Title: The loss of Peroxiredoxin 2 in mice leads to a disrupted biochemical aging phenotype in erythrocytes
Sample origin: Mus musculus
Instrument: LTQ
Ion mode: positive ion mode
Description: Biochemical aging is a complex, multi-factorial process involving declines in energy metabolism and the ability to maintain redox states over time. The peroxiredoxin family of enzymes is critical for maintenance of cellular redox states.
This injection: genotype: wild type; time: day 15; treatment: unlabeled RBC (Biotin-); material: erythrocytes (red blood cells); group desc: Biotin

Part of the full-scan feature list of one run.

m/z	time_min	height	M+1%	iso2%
104.2	3.13	2.4e4	-	-
495.3	3.13	1.8e4	41	-
338.2	3.13	1.2e4	-	-
296.0	3.13	1.1e4	-	-
238.2	3.13	1.0e4	-	-
297.1	3.13	1.0e4	-	-
210.0	3.13	6.4e4	-	-
121.1	3.13	3.0e4	-	-
410.6	3.13	3.0e4	-	-
227.0	3.14	3.5e4	-	-
187.1	3.14	2.8e4	-	-
504.2	3.14	1.4e4	34	20
273.2	3.14	1.0e4	-	-
412.0	3.15	3.0e4	-	-
627.3	3.17	2.7e4	-	-
628.0	3.17	2.0e4	49	-
255.1	3.17	4.7e4	-	-
348.1	3.17	4.2e4	17	-
561.1	3.17	2.2e4	-	-
248.1	3.17	1.7e4	-	-
563.2	3.17	1.3e4	-	-
471.8	3.17	1.2e4	-	-
447.5	3.17	1.2e4	-	-
350.5	3.17	1.2e4	-	-
319.1	3.17	1.0e4	-	-
194.2	3.18	3.7e4	-	-
632.9	3.18	3.2e4	42	-
359.3	3.18	2.8e4	-	-
262.1	3.18	2.2e4	-	-
360.3	3.18	2.2e4	-	-
470.6	3.18	1.7e4	-	-
361.3	3.18	1.2e4	-	-
326.4	3.18	1.1e4	-	-
626.4	3.18	1.1e4	-	-
344.5	3.18	1.1e4	-	-
351.2	3.18	1.1e4	-	-
354.2	3.19	2.4e4	-	-
304.1	3.19	2.2e4	31	-
188.1	3.19	3.4e4	-	-
138.2	3.19	2.8e4	-	-
